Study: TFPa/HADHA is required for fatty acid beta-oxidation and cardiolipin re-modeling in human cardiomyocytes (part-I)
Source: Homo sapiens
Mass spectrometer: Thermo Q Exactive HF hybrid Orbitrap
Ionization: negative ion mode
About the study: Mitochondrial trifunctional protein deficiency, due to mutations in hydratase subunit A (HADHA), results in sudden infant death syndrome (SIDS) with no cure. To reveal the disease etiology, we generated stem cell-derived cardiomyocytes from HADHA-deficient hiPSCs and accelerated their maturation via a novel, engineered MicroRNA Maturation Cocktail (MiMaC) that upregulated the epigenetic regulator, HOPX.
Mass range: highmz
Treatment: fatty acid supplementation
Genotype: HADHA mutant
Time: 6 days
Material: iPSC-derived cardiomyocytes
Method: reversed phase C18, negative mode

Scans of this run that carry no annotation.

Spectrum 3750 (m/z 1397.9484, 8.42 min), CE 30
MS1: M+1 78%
strong (>30%): 281.2486 279.2334 253.2178 152.9950 78.9575
medium (5-30%): 1397.9403 711.9519 669.4490 643.4387 429.8182 313.9489 304.2584 227.2007 77.9836

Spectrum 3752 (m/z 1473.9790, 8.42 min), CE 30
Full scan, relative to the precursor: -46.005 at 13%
strong (>30%): 279.2328 152.9948 78.9577
medium (5-30%): 1473.9675 719.4689 697.4807 433.2362 415.2271 303.2321 281.2484 96.9684
weak (<5%): 305.2493 304.2680 304.2284

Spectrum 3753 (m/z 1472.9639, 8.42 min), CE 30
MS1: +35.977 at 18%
strong (>30%): 304.2466 279.2330
medium (5-30%): 873.7283 711.4629 415.2268 301.2144 281.2487 280.2367 236.8009 152.9945

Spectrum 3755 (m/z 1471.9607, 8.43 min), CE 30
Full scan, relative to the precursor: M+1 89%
strong (>30%): 279.2328
medium (5-30%): 1471.9554 855.4658 853.4420 415.2267 304.2322 281.2486 152.9953 78.9577
weak (<5%): 1173.5819 599.3010 591.2102 559.5478 371.7134

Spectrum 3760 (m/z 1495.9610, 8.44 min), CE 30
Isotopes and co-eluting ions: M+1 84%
strong (>30%): 304.2364 279.2336
medium (5-30%): 281.2500 141.2346 73.3948

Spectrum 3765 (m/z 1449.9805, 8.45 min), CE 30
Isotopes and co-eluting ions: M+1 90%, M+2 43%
strong (>30%): 279.2329 152.9948
medium (5-30%): 697.4813 695.4678 433.2361 415.2259 281.2487 78.9577
weak (<5%): 1449.9745 96.9683

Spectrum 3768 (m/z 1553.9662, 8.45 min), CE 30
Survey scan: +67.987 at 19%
strong (>30%): 304.2649 304.2249 279.2321
medium (5-30%): 1148.0983 629.4356 308.8555 297.2080 280.2357 191.9887 172.7742 93.7898 88.5067 78.8702 75.1662

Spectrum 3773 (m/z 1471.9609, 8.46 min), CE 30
strong (>30%): 279.2330
medium (5-30%): 1471.9612 855.4555 853.4390 415.2250 281.2486 152.9949 78.9577
weak (<5%): 304.2298 254.9436

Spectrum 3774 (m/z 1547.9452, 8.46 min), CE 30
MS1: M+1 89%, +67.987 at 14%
strong (>30%): 1533.7269 1278.0264 711.4501 344.9511 304.2593 288.9235 279.2346 270.9091 209.8596 166.3597 130.7678 120.6085 111.1625 88.8064

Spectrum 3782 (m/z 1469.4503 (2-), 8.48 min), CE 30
strong (>30%): 304.2545 281.2486 279.2340
medium (5-30%): 1339.8246 711.4203 569.2759 543.0889 244.5501 232.7881 232.1522 230.9424 200.7369

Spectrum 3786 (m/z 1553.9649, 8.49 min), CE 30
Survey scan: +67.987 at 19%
strong (>30%): 304.2401 279.2333
medium (5-30%): 172.1815 164.0062 126.0207

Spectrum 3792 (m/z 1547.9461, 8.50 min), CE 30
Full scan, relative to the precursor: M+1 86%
strong (>30%): 304.2452
medium (5-30%): 1175.9822 436.9898 344.9461 279.2315 193.3553 143.6998 78.4113

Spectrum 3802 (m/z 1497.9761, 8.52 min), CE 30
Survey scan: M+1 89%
strong (>30%): 307.2612 304.2339 279.2326
medium (5-30%): 841.9411 711.4718 711.3439 152.9947 75.1018

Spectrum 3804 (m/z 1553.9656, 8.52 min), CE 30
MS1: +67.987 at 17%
strong (>30%): 304.2626 279.2336
medium (5-30%): 1471.9423 1401.0763 945.3461 727.8489 722.8922 713.3159 504.6255 500.9781 471.8374 304.2222 281.2489 152.9951

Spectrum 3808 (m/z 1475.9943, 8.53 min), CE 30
strong (>30%): 279.2329 152.9948 78.9577
medium (5-30%): 1475.9982 723.5015 695.4663 433.2354 415.2266 307.2641 281.2477
weak (<5%): 305.2490 304.2530 96.9684

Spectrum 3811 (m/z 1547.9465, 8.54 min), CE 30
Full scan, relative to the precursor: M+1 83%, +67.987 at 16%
strong (>30%): 304.2611
medium (5-30%): 1299.6715 436.9944 412.9367 215.1310 143.9320 105.4203 87.8545 86.8012 70.0952

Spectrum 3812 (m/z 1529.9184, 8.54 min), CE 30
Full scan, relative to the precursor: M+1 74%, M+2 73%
strong (>30%): 711.3621 304.2316 279.2311
medium (5-30%): 633.6442 379.3659 209.2636 131.7080 102.0942 74.5595

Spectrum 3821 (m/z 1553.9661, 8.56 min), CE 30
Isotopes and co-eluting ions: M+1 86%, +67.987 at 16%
strong (>30%): 304.2458 279.2330
medium (5-30%): 1455.1429 713.3964 475.6816 166.4335 112.3335 103.8902 95.7998 81.6353 74.6654

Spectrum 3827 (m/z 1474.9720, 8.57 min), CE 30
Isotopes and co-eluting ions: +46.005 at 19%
strong (>30%): 304.2556 279.2321 152.9949
medium (5-30%): 755.1577 304.2192 282.2473 280.2359 183.9013

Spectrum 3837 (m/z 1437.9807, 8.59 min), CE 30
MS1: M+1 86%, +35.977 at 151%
strong (>30%): 304.2307 279.2322 152.9954
medium (5-30%): 1209.8979 713.5598 415.2264 389.7352 379.7544 350.9363 281.2491 267.2353 146.0058 113.8574 78.9579

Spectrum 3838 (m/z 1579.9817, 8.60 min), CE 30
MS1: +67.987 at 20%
strong (>30%): 850.2490 711.4203 304.2604 304.2263 279.2332 162.8083 139.7611 106.3244 105.1276

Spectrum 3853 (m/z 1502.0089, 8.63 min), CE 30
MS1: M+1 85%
strong (>30%): 279.2325 152.9950 78.9577
medium (5-30%): 1286.1545 364.8022 307.2649 305.2504 304.2660 304.2271 290.7880 176.6693 125.5538 90.0204

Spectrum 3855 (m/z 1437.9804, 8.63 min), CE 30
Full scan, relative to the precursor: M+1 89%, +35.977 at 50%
strong (>30%): 279.2325 267.2322 152.9951 78.9577
medium (5-30%): 1417.4027 1178.7814 732.7515 400.1934 304.2589 304.2246 281.2503

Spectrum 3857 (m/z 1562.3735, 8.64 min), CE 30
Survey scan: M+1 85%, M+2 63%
strong (>30%): 1501.5740 817.5504 457.2530 441.4506 307.3313 304.2312 197.7693 87.1172 72.7423

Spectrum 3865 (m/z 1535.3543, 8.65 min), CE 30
strong (>30%): 304.2386
medium (5-30%): 949.5540 584.6331 324.8959 303.8894 196.8116 196.1493 143.1667 141.4019 109.6732 73.9025

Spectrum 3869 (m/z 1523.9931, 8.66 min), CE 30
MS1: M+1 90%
strong (>30%): 279.2332
medium (5-30%): 902.6884 891.5466 761.4521 304.2280 283.6149 269.9916 178.5052 165.1569 152.9951 131.3552 116.4674 81.7105 76.9354

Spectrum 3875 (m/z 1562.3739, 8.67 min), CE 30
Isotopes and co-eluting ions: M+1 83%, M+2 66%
strong (>30%): 1380.1681 856.9781 711.3822 373.7873 357.3392 332.1884 320.1675 304.2604 245.0797 219.0037 196.9575 160.9021 97.0935 79.8604

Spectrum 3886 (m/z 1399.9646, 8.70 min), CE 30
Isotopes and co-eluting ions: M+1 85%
strong (>30%): 304.2464 281.2478 279.2319 253.2158 152.9947 78.9577
medium (5-30%): 1399.9520 1349.3240 978.8317 713.0070 671.4628 645.4411 227.2014 111.1097

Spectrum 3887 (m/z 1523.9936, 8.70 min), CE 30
strong (>30%): 304.2570 279.2329
medium (5-30%): 1523.9901 1076.7963 711.3596 415.2260 333.2808 210.0154 152.9954 113.2327 109.9112 105.5321

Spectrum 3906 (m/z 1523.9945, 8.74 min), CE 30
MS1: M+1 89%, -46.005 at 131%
strong (>30%): 279.2332
medium (5-30%): 927.3625 807.9937 712.5630 550.2890 525.7610 304.2254 281.2491 223.2309 195.7222 152.9949 137.2274 104.3280 100.7839
